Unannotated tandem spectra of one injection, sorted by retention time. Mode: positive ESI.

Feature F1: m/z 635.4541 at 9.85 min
153.0910 : 20
161.1291 : 23
209.1115 : 22
227.1373 : 20
243.1960 : 20
281.2444 : 26
299.2595 : 44
321.2400 : 81
322.2496 : 34
337.2072 : 1000
338.2107 : 234
338.3157 : 47
339.2129 : 78
339.3392 : 26
349.2609 : 19
353.0687 : 20
355.2142 : 935
356.2181 : 184
357.2127 : 31
373.2251 : 353
374.2281 : 82
575.4149 : 36
616.4026 : 20
632.4106 : 23
632.4510 : 20
633.3348 : 24
633.4137 : 295
635.4541 : 314

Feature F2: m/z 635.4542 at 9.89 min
119.0845 : 19
141.1287 : 25
163.1113 : 20
180.1005 : 25
263.2337 : 20
281.2395 : 19
298.1505 : 18
299.2574 : 43
321.2392 : 138
322.2433 : 48
323.2907 : 23
335.2668 : 30
337.2053 : 1000
337.2937 : 22
338.2116 : 146
338.3153 : 22
339.2142 : 63
340.2122 : 34
340.3070 : 19
355.2144 : 792
356.2182 : 204
357.2216 : 55
373.2251 : 388
374.2284 : 51
465.8791 : 19
575.4117 : 21
633.4132 : 433
635.4500 : 365

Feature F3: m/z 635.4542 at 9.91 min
107.0857 : 20
121.0738 : 16
281.2446 : 47
299.2553 : 27
321.2391 : 176
321.2969 : 19
322.2413 : 56
335.2127 : 18
335.2523 : 32
336.2595 : 23
337.2048 : 673
338.2106 : 136
338.3205 : 29
339.2103 : 58
340.2153 : 16
349.2725 : 22
354.1913 : 16
355.2143 : 1000
356.2173 : 172
357.2244 : 57
359.2053 : 20
373.2261 : 321
374.2266 : 79
575.4156 : 25
598.3956 : 19
632.4089 : 19
633.4155 : 303
635.4492 : 258

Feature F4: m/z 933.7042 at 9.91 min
337.2047 : 134
338.2077 : 23
355.2157 : 171
356.2174 : 29
373.2251 : 54
374.2288 : 10
635.4559 : 1000
636.4575 : 316
637.4631 : 89
638.4669 : 16

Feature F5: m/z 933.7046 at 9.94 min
337.2047 : 160
338.2076 : 25
355.2152 : 178
356.2177 : 26
373.2249 : 57
635.4547 : 1000
636.4585 : 345
637.4626 : 107
638.4655 : 16

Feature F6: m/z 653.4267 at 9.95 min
170.9949 : 55
185.0106 : 83
189.0031 : 66
215.0565 : 268
217.0519 : 80
257.0642 : 79
271.0824 : 383
273.0793 : 87
284.0893 : 92
285.1010 : 55
289.0945 : 103
299.1138 : 152
337.1796 : 60
351.1614 : 54
352.1709 : 72
353.1759 : 634
354.1789 : 137
355.1777 : 388
356.1830 : 109
357.1734 : 109
370.1887 : 55
371.1867 : 1000
372.1886 : 237
373.1864 : 565
374.1880 : 181
375.1833 : 171
391.1981 : 84
651.4241 : 126

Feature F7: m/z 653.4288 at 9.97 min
158.9965 : 50
185.0112 : 71
189.0073 : 55
215.0565 : 231
217.0515 : 149
271.0831 : 258
273.0808 : 74
284.0890 : 76
289.0953 : 55
298.1053 : 54
299.1151 : 148
321.2390 : 75
337.1875 : 94
351.1612 : 82
353.1756 : 609
354.1809 : 156
355.1767 : 455
356.1764 : 80
357.1724 : 192
358.2628 : 73
370.1891 : 115
371.1874 : 1000
372.1902 : 301
373.1869 : 686
374.1884 : 194
375.1831 : 107
391.1974 : 85
651.4277 : 141

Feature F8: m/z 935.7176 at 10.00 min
187.1082 : 10
337.2043 : 204
338.2076 : 47
339.2161 : 22
343.2211 : 52
355.2149 : 289
356.2171 : 40
357.2267 : 13
373.2254 : 88
374.2274 : 23
635.4541 : 1000
636.4582 : 406
637.4663 : 330
638.4702 : 105
639.4709 : 36
640.4840 : 11

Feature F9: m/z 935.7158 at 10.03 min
337.2041 : 209
338.2087 : 29
339.2173 : 14
343.2193 : 47
355.2142 : 308
356.2184 : 57
357.2296 : 22
373.2253 : 102
374.2304 : 30
485.3573 : 16
635.4536 : 1000
636.4565 : 435
637.4671 : 399
638.4716 : 126
639.4758 : 47
640.4680 : 11

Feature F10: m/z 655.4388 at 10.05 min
170.9957 : 237
185.0092 : 218
187.0077 : 154
198.9987 : 167
215.0579 : 721
216.0579 : 151
217.0526 : 189
271.0842 : 573
273.0784 : 208
284.0919 : 192
289.0922 : 162
299.1147 : 458
301.1090 : 152
321.2398 : 359
337.1775 : 429
339.1859 : 321
353.1758 : 624
355.1787 : 994
356.1829 : 303
357.1743 : 329
371.1853 : 728
372.1872 : 415
373.1873 : 1000
374.1883 : 154
375.1850 : 333
391.1989 : 221
653.3852 : 682
655.4317 : 304

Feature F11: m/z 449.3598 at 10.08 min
93.0675 : 83
95.0841 : 98
120.0822 : 166
128.1105 : 75
135.0788 : 138
137.1255 : 83
149.0957 : 1000
149.1271 : 102
150.0979 : 87
151.0764 : 489
151.1004 : 92
152.0833 : 309
163.0764 : 112
164.0851 : 129
165.0900 : 327
166.0920 : 258
167.0923 : 100
177.0970 : 178
189.0985 : 111
191.1062 : 745
192.1106 : 192
193.1222 : 118
205.1229 : 88
216.1416 : 97
255.2103 : 84
259.1722 : 92
337.1971 : 100
357.2328 : 107

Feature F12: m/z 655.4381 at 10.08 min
173.0106 : 112
185.0124 : 233
215.0590 : 257
217.0528 : 152
271.0854 : 495
273.0787 : 183
284.0912 : 143
285.0952 : 147
289.0935 : 121
299.1133 : 241
301.1077 : 149
321.2366 : 363
337.1798 : 491
339.1809 : 227
353.1749 : 353
354.1820 : 164
355.1791 : 611
356.1827 : 193
357.1780 : 279
371.1877 : 745
372.1863 : 280
373.1865 : 1000
374.1898 : 249
375.1830 : 293
391.2003 : 138
393.1956 : 133
653.3869 : 563
655.4374 : 286

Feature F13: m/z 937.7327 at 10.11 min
187.1065 : 22
321.2337 : 23
337.2043 : 368
338.2080 : 61
339.2221 : 66
340.2275 : 19
341.1945 : 20
343.2196 : 188
344.2213 : 17
355.2139 : 518
356.2167 : 96
357.2283 : 73
358.2328 : 13
373.2255 : 161
374.2285 : 61
375.2414 : 22
431.3445 : 13
491.2661 : 15
529.2921 : 12
635.4536 : 967
636.4563 : 477
637.3856 : 15
637.4677 : 1000
638.4706 : 402
639.4796 : 327
640.4848 : 75
641.3784 : 16
641.4708 : 26

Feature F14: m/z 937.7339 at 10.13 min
129.1025 : 13
187.1084 : 21
242.1828 : 13
321.2422 : 14
337.2033 : 321
338.2063 : 61
339.2192 : 105
340.2165 : 18
343.2201 : 171
344.2245 : 29
355.2143 : 376
356.2157 : 99
357.2294 : 95
358.2271 : 15
359.2040 : 17
373.2254 : 234
374.2257 : 66
375.2376 : 38
635.2655 : 12
635.4534 : 1000
636.4557 : 451
636.8760 : 14
637.4675 : 905
638.4702 : 338
639.4814 : 303
640.4839 : 89
641.3839 : 13
641.4777 : 37

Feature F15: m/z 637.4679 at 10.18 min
139.1160 : 30
179.1740 : 40
289.1742 : 31
321.2355 : 182
322.2296 : 71
337.2047 : 609
338.2066 : 166
339.2195 : 511
340.2238 : 49
341.2039 : 50
343.2197 : 54
349.2711 : 88
355.2141 : 1000
355.3179 : 35
356.2163 : 155
357.2273 : 492
358.2330 : 61
359.2192 : 31
361.2171 : 27
373.2256 : 289
374.2297 : 133
375.2421 : 189
481.2880 : 28
621.4611 : 35
634.4033 : 33
635.3525 : 35
635.4548 : 148
637.4706 : 201

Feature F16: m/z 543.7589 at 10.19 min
130.0636 : 301
141.0285 : 182
147.0883 : 180
147.1146 : 277
151.0778 : 187
152.0681 : 185
175.1476 : 265
187.0889 : 244
221.1986 : 171
222.1142 : 192
235.1642 : 187
239.1331 : 201
315.1550 : 180
337.2064 : 213
363.6946 : 201
373.2242 : 372
420.6897 : 220
426.2020 : 178
473.7174 : 180
479.7365 : 180
487.3434 : 206
489.3023 : 192
497.2408 : 216
527.4001 : 270
529.7637 : 254
541.3431 : 396
541.3902 : 175
543.7549 : 1000

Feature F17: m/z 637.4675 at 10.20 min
107.0870 : 37
250.1582 : 40
321.2083 : 164
321.2377 : 137
322.2411 : 37
323.2569 : 56
335.2501 : 41
336.2573 : 43
337.2038 : 699
338.2053 : 116
339.2179 : 348
340.2210 : 61
343.2217 : 75
349.2722 : 56
355.2145 : 1000
356.2175 : 189
357.2285 : 525
358.2291 : 51
373.2262 : 406
374.2268 : 38
375.2399 : 144
376.2415 : 54
621.4669 : 47
634.4181 : 41
634.4484 : 67
635.3843 : 43
635.4478 : 103
637.4669 : 197

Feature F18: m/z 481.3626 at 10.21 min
123.1166 : 93
133.1029 : 72
137.0955 : 60
163.1467 : 59
165.0891 : 192
166.0951 : 71
186.1102 : 47
187.1131 : 65
203.1017 : 60
231.1408 : 60
243.2126 : 56
277.1786 : 52
313.2719 : 54
321.2739 : 109
329.2411 : 71
331.2256 : 50
333.2797 : 61
337.1879 : 47
339.2601 : 49
355.2152 : 73
373.2262 : 54
397.2985 : 119
407.2768 : 162
442.3138 : 66
463.3431 : 52
466.3342 : 53
479.3391 : 127
481.3634 : 1000

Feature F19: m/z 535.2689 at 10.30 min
433.2335 : 6
437.2704 : 14
447.2179 : 8
462.2374 : 8
463.2805 : 37
464.2864 : 11
475.2455 : 5
476.2549 : 40
477.2574 : 13
492.2467 : 6
506.2267 : 12
507.2733 : 21
508.2729 : 13
509.2869 : 53
510.2959 : 10
520.2425 : 14
521.2565 : 8
522.2563 : 7
533.3764 : 8
535.2689 : 1000

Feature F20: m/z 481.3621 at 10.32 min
133.0985 : 32
151.0766 : 26
165.0880 : 64
174.1428 : 26
175.0790 : 28
175.1064 : 30
179.0707 : 84
180.0729 : 24
189.1661 : 25
191.1061 : 24
201.1654 : 21
205.1210 : 41
273.1828 : 25
319.2580 : 36
321.2801 : 50
329.2415 : 23
355.2131 : 25
367.2874 : 22
397.3081 : 117
398.3065 : 38
399.3129 : 26
405.2487 : 29
451.3517 : 62
452.3612 : 27
465.3525 : 23
465.3852 : 24
479.3438 : 125
481.3623 : 1000

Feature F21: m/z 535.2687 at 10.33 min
321.2354 : 5
437.2718 : 15
447.2129 : 9
448.2575 : 10
449.2321 : 9
461.2345 : 8
462.2364 : 15
463.2316 : 5
463.2869 : 24
464.2816 : 12
473.3233 : 8
474.3264 : 6
475.2513 : 6
476.2554 : 41
477.2593 : 18
492.2486 : 8
494.2606 : 5
506.2320 : 8
507.2738 : 26
508.2772 : 9
509.2875 : 62
510.2902 : 11
520.2492 : 12
521.2458 : 7
522.2632 : 12
533.3738 : 23
535.2690 : 1000

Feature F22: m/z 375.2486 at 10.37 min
95.0877 : 128
105.0721 : 90
107.0846 : 148
113.0612 : 117
119.0837 : 128
131.0816 : 108
133.1017 : 150
135.1147 : 99
137.0623 : 146
147.1152 : 254
151.0807 : 138
159.0677 : 88
161.1325 : 123
173.1352 : 123
174.0909 : 102
175.1450 : 117
177.1623 : 148
179.1180 : 86
187.1461 : 197
195.1360 : 151
293.2441 : 122
317.1747 : 131
335.1750 : 123
339.2689 : 123
355.2306 : 115
357.2701 : 155
360.3211 : 136
375.2456 : 1000

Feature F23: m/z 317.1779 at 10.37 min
93.0656 : 102
97.9686 : 268
107.0905 : 218
109.0999 : 203
121.0976 : 147
123.1186 : 116
128.9892 : 167
135.1147 : 162
137.1045 : 102
143.0851 : 109
159.0954 : 101
163.0024 : 112
167.0366 : 104
167.1395 : 107
169.1343 : 104
179.0834 : 124
197.0813 : 111
227.0974 : 104
235.1154 : 104
248.1006 : 146
253.2444 : 137
256.0822 : 178
267.1291 : 101
269.3096 : 117
274.2079 : 101
297.1255 : 101
299.2613 : 132
317.1755 : 1000

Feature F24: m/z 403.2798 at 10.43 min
104.0709 : 36
105.0700 : 47
107.0862 : 47
119.9552 : 36
123.0800 : 114
151.0754 : 1000
152.0790 : 98
155.1068 : 34
165.0900 : 38
175.1131 : 53
177.0871 : 43
185.1342 : 41
191.1051 : 86
205.1226 : 65
206.1262 : 38
317.1737 : 60
318.1900 : 63
332.9529 : 37
335.1896 : 44
345.1481 : 36
349.2086 : 34
355.2161 : 41
359.2595 : 47
373.1898 : 43
374.1974 : 44
389.2053 : 43
401.3227 : 39
403.2781 : 287

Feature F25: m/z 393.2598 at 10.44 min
105.0716 : 145
107.0844 : 316
109.0997 : 148
121.1002 : 193
133.0989 : 269
135.0442 : 128
137.0619 : 114
145.1003 : 210
147.1198 : 223
159.1171 : 107
161.1302 : 197
165.0896 : 139
175.1438 : 142
184.9798 : 114
187.1497 : 131
201.1622 : 115
203.1828 : 200
217.1875 : 121
267.1593 : 158
317.1766 : 149
323.2629 : 143
333.2379 : 234
337.1741 : 192
355.2467 : 112
371.1835 : 150
375.2969 : 121
378.3357 : 112
393.2595 : 1000

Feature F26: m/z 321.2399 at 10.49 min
91.0574 : 267
95.0863 : 145
98.1007 : 94
105.0684 : 280
107.0854 : 99
109.1030 : 126
113.0595 : 132
115.0568 : 129
121.1007 : 205
123.0196 : 111
125.0610 : 98
131.0877 : 173
133.1027 : 188
135.1186 : 292
139.1107 : 178
147.1202 : 119
149.1375 : 154
157.0936 : 182
159.1157 : 120
165.0934 : 128
171.1127 : 128
175.1472 : 187
179.0729 : 95
180.1010 : 102
191.1777 : 120
219.0933 : 99
264.2713 : 114
321.2392 : 1000

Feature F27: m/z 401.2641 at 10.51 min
115.9623 : 256
116.9743 : 136
135.0773 : 418
147.1205 : 192
149.0962 : 146
151.0761 : 425
158.9950 : 151
165.0890 : 203
172.9896 : 170
174.0891 : 175
175.1109 : 272
175.1499 : 202
176.9908 : 222
203.1340 : 179
211.0903 : 205
239.0870 : 140
253.1939 : 134
317.1775 : 254
321.2071 : 302
337.2000 : 136
339.2154 : 146
340.1820 : 187
341.2481 : 140
356.2179 : 183
373.2180 : 170
399.3076 : 166
399.3970 : 155
401.2636 : 1000

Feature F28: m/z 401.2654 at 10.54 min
105.0660 : 57
107.0876 : 38
109.0640 : 88
115.9634 : 90
123.0802 : 53
133.1009 : 53
135.1201 : 48
149.1297 : 42
151.0735 : 44
159.1161 : 49
167.0187 : 37
174.9992 : 40
179.1863 : 35
185.1314 : 79
229.9261 : 35
231.2068 : 57
253.2715 : 36
257.2182 : 44
317.1807 : 35
319.9883 : 40
329.2121 : 50
330.9875 : 36
337.2044 : 46
341.2438 : 38
383.3238 : 39
399.2553 : 66
399.3001 : 67
401.2641 : 1000

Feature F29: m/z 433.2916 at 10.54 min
93.0725 : 61
123.0794 : 51
123.1133 : 59
133.1119 : 57
135.1138 : 68
147.1180 : 52
149.1322 : 62
151.0754 : 1000
152.0785 : 75
165.0890 : 61
175.1072 : 56
177.0901 : 166
189.0130 : 53
191.1053 : 129
193.1218 : 54
203.1100 : 89
205.1252 : 57
213.1221 : 53
221.1207 : 142
231.1369 : 100
311.1849 : 56
317.1765 : 118
335.1783 : 53
339.2167 : 72
355.2077 : 59
373.2250 : 74
373.2625 : 76
433.2873 : 414

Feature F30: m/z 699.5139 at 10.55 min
321.2393 : 822
322.2407 : 165
323.2467 : 31
341.2478 : 14
401.2646 : 1000
402.2681 : 279
403.2731 : 39
405.2993 : 29
697.4130 : 11

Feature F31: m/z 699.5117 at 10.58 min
125.0220 : 10
321.2387 : 649
322.2419 : 85
323.2469 : 12
341.2411 : 13
401.1889 : 13
401.2648 : 1000
402.2668 : 312
403.2738 : 73
405.2971 : 96
697.4164 : 12

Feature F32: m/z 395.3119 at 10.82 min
95.0878 : 107
105.0696 : 155
107.0840 : 100
131.0898 : 71
133.1009 : 133
135.1147 : 98
146.1605 : 70
149.1331 : 91
154.9943 : 66
161.0533 : 65
169.0150 : 64
174.9885 : 72
185.0085 : 124
189.1640 : 64
193.0214 : 66
239.1549 : 70
264.2678 : 76
279.2400 : 64
285.1728 : 96
286.2508 : 71
301.2497 : 96
319.1992 : 71
337.2013 : 71
355.1748 : 93
355.2130 : 70
371.1872 : 87
393.2854 : 78
395.3118 : 1000

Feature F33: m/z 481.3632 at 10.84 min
135.0776 : 27
140.1082 : 28
153.1942 : 26
163.1535 : 32
165.0898 : 55
175.1133 : 38
179.0673 : 38
186.0123 : 27
189.0112 : 37
191.1008 : 27
193.1172 : 27
203.1792 : 28
255.1720 : 33
269.1658 : 35
319.1929 : 30
319.2650 : 38
321.2759 : 74
329.2418 : 38
337.2031 : 35
341.1919 : 34
342.2477 : 31
397.3061 : 56
451.3459 : 43
453.3597 : 38
463.3543 : 32
478.3214 : 26
479.3438 : 167
481.3636 : 1000

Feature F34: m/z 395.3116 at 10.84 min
95.0933 : 64
107.0859 : 113
109.0660 : 61
117.0757 : 60
120.9357 : 61
121.0973 : 63
126.0956 : 65
133.1034 : 181
137.0985 : 61
147.1157 : 94
161.1284 : 63
175.0113 : 117
187.1514 : 60
213.1719 : 66
215.0568 : 112
221.0209 : 70
231.0795 : 61
238.7299 : 66
239.0571 : 95
259.1905 : 61
272.1225 : 131
289.0928 : 100
311.2919 : 71
319.1986 : 62
337.2052 : 184
353.1827 : 65
357.1861 : 73
395.3098 : 1000

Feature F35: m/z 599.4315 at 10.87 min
141.1270 : 33
169.1220 : 30
177.1635 : 21
180.1010 : 23
184.1198 : 21
193.0923 : 22
253.2485 : 31
263.2423 : 36
281.2444 : 36
282.2509 : 21
299.2568 : 66
303.2152 : 24
317.1768 : 43
319.1930 : 958
320.1951 : 231
321.1941 : 40
321.2247 : 45
322.2440 : 21
335.1971 : 26
337.1409 : 24
337.2036 : 1000
338.2069 : 189
339.2090 : 64
355.2142 : 87
356.2195 : 44
357.2379 : 25
597.2916 : 23
599.4292 : 44

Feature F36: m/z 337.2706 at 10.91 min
116.9818 : 208
121.1022 : 264
130.9994 : 190
135.1189 : 188
140.9888 : 264
152.9899 : 173
153.0211 : 363
153.9878 : 178
157.0139 : 185
158.9774 : 187
167.0350 : 449
169.0107 : 165
170.9947 : 231
171.0302 : 250
184.9871 : 342
185.0092 : 372
188.9829 : 197
189.0045 : 338
191.0060 : 180
199.0260 : 199
203.0220 : 178
213.0802 : 231
215.0174 : 208
231.0934 : 187
235.0239 : 197
319.1923 : 1000
320.1901 : 266
337.2708 : 875

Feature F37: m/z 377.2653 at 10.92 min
113.0607 : 143
121.1000 : 78
125.0203 : 68
140.9975 : 87
155.0132 : 65
170.9946 : 107
179.0393 : 73
182.9941 : 83
185.0086 : 130
189.0073 : 124
199.0126 : 83
201.0257 : 96
209.0087 : 66
211.0202 : 95
229.2024 : 63
235.0987 : 61
247.2392 : 94
249.1111 : 63
266.2524 : 88
295.2630 : 111
296.2711 : 70
317.2467 : 61
333.1434 : 79
335.1575 : 178
337.1650 : 104
337.2698 : 74
339.1616 : 72
377.2645 : 1000

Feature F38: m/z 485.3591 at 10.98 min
93.0714 : 8
136.0766 : 11
159.1180 : 8
161.1302 : 8
179.1714 : 6
181.0892 : 8
187.0384 : 15
187.1513 : 6
189.1225 : 6
189.1656 : 7
194.1346 : 6
201.1619 : 6
210.1273 : 11
223.1715 : 6
225.1799 : 6
228.1341 : 6
233.1929 : 6
235.0177 : 6
319.2554 : 6
321.2766 : 8
322.2849 : 7
330.7125 : 6
337.2007 : 7
362.3030 : 9
368.2655 : 6
482.3723 : 22
483.3749 : 102
485.3589 : 1000

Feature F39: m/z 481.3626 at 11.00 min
163.1576 : 32
165.1183 : 31
173.1343 : 45
187.0351 : 39
198.0577 : 31
207.0731 : 40
209.1891 : 32
220.9975 : 33
223.1330 : 33
223.1774 : 55
233.1665 : 31
254.1783 : 31
259.1608 : 45
304.1877 : 32
319.1868 : 61
319.2574 : 46
320.1930 : 38
320.2643 : 35
336.7221 : 38
337.2070 : 43
344.2614 : 33
451.3499 : 47
452.3462 : 54
463.4037 : 31
465.3239 : 39
479.3436 : 166
479.4030 : 31
481.3632 : 1000

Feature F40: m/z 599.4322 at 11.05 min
131.0846 : 43
181.1335 : 44
221.1577 : 36
225.1097 : 35
261.1702 : 40
262.1563 : 35
281.2492 : 46
299.2554 : 53
303.2144 : 40
317.1761 : 234
317.2299 : 48
319.1931 : 1000
320.1952 : 135
321.2044 : 48
335.1818 : 104
337.2035 : 972
338.2060 : 254
339.2210 : 46
345.1851 : 45
346.1872 : 36
355.2122 : 142
447.7296 : 37
471.2610 : 39
486.3617 : 39
582.3656 : 40
596.2948 : 42
596.3448 : 34
597.4107 : 55

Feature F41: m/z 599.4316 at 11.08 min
145.0975 : 56
161.0848 : 45
180.0994 : 52
187.1470 : 55
199.1544 : 77
288.1971 : 50
305.1917 : 46
317.1755 : 224
318.1732 : 50
319.1938 : 920
320.1996 : 131
321.2043 : 81
321.2328 : 64
323.1807 : 52
330.1373 : 58
335.1881 : 52
337.2034 : 1000
338.2067 : 221
344.1374 : 56
345.1835 : 70
355.2132 : 179
356.2131 : 49
469.3492 : 46
471.2743 : 72
485.3505 : 49
596.3492 : 46
597.2994 : 51
597.3809 : 58

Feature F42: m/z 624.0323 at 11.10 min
125.9912 : 10
331.9517 : 17
351.9593 : 16
393.9700 : 29
413.9749 : 21
415.9722 : 14
455.9840 : 30
475.9911 : 26
477.9886 : 50
540.0045 : 123
541.0034 : 13
558.0164 : 48
622.0283 : 1000
624.0312 : 28

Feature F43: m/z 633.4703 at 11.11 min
175.1300 : 97
189.1609 : 94
199.1721 : 68
225.0418 : 74
265.2461 : 134
266.2626 : 98
271.0764 : 84
298.2839 : 119
317.1859 : 76
319.1945 : 297
320.2126 : 73
321.2383 : 1000
322.2426 : 140
327.2197 : 142
333.2346 : 82
334.2348 : 71
335.2546 : 105
337.1667 : 90
337.2040 : 289
337.2708 : 151
338.2076 : 81
355.1680 : 76
355.2112 : 74
630.3937 : 68
630.4376 : 91
631.0687 : 71
631.4537 : 369
633.4696 : 386

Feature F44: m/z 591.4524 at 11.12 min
133.0982 : 160
145.0977 : 216
147.1126 : 172
209.1346 : 185
227.0594 : 168
277.2117 : 151
293.2136 : 192
295.2032 : 153
299.1394 : 163
311.1906 : 188
319.1971 : 149
320.2147 : 172
321.2369 : 211
337.1676 : 156
337.2024 : 143
348.1795 : 202
367.2460 : 273
369.2637 : 175
387.3378 : 153
403.2744 : 143
431.2838 : 146
459.3484 : 155
470.2640 : 329
533.2584 : 195
571.4312 : 141
575.4197 : 185
589.4241 : 302
591.4581 : 1000

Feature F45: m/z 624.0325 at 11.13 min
331.9523 : 14
351.9589 : 18
373.9620 : 10
393.9687 : 26
413.9736 : 25
415.9733 : 20
455.9846 : 24
475.9911 : 32
477.9885 : 47
540.0037 : 110
541.0071 : 15
558.0125 : 43
622.0288 : 1000
624.0302 : 26

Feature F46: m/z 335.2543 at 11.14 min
98.9739 : 94
99.0828 : 76
116.9762 : 73
140.9878 : 71
149.1413 : 106
149.9918 : 70
150.9774 : 82
167.0403 : 72
170.9947 : 192
171.9961 : 75
174.9893 : 139
179.0417 : 99
189.0049 : 127
189.1116 : 88
193.0400 : 85
199.0260 : 81
204.9707 : 77
209.0089 : 119
252.1295 : 71
278.1770 : 76
295.1945 : 101
313.2126 : 119
319.1884 : 118
320.1987 : 94
323.2023 : 84
331.2147 : 171
332.2126 : 88
335.2531 : 1000

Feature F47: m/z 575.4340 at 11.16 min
131.0887 : 89
157.1235 : 105
158.0979 : 130
181.1153 : 118
199.0757 : 88
213.1244 : 123
246.1080 : 89
258.1503 : 101
295.1937 : 97
317.1780 : 372
317.2191 : 94
319.1919 : 877
320.1944 : 175
321.1920 : 90
331.2249 : 96
335.1823 : 110
337.2027 : 1000
338.2052 : 300
339.2041 : 190
355.2162 : 185
413.3380 : 92
425.3420 : 90
537.3150 : 100
556.4577 : 98
557.3978 : 90
561.3830 : 89
572.3605 : 94
573.4053 : 344

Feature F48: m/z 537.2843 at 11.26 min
151.1162 : 28
173.1314 : 23
189.1647 : 22
282.1778 : 24
283.1853 : 88
311.2172 : 122
312.2189 : 70
422.2480 : 34
435.2491 : 32
436.2622 : 38
437.2657 : 50
447.2235 : 54
448.2198 : 25
449.2294 : 51
450.2333 : 22
465.2924 : 26
466.3010 : 24
494.2707 : 26
507.2694 : 37
508.2482 : 48
509.2892 : 199
510.2888 : 70
517.3794 : 29
522.2455 : 52
534.3842 : 29
535.2682 : 432
535.3928 : 101
537.2814 : 1000

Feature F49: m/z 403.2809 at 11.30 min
109.0656 : 54
109.1013 : 13
111.1209 : 17
113.0611 : 11
120.0842 : 13
121.0656 : 22
121.1048 : 11
123.1167 : 14
125.1360 : 11
135.0780 : 15
137.0600 : 1000
138.0633 : 127
139.0636 : 18
145.1043 : 11
151.0764 : 43
163.0745 : 127
164.0777 : 13
165.0872 : 18
176.0800 : 18
177.0902 : 315
178.0930 : 44
191.1071 : 114
192.1132 : 12
193.1192 : 11
319.1869 : 32
337.2033 : 19
401.2598 : 13
403.2787 : 71

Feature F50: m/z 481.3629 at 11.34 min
141.0664 : 34
154.0824 : 34
155.0054 : 35
163.1118 : 32
163.1479 : 32
178.0952 : 34
188.0762 : 52
191.1058 : 33
194.0976 : 39
211.1134 : 35
222.1409 : 33
225.0851 : 114
241.1131 : 64
287.1184 : 74
289.1303 : 35
299.1375 : 37
323.2266 : 34
327.2254 : 38
336.1672 : 39
353.6970 : 41
355.2107 : 33
379.2227 : 38
398.3079 : 35
399.3229 : 53
423.2613 : 40
478.3221 : 42
479.3410 : 77
481.3628 : 1000

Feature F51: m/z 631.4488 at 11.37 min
101.0357 : 124
164.1174 : 152
234.1248 : 135
265.2474 : 139
295.1952 : 229
299.1272 : 129
313.1984 : 294
315.1617 : 148
317.2007 : 172
319.1984 : 196
321.2361 : 588
322.2482 : 166
331.2189 : 148
333.2025 : 116
335.2147 : 257
335.2557 : 1000
336.1636 : 112
336.2593 : 143
337.1965 : 301
338.2032 : 119
351.2156 : 156
353.2263 : 178
354.1913 : 129
551.4203 : 158
613.4678 : 119
628.4382 : 132
629.4269 : 499
631.4450 : 403

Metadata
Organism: Homo sapiens
Mass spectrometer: maXis
Sample: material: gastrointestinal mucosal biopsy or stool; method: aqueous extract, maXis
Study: Human dataset
Keywords: Human, Gastrointestinal tract
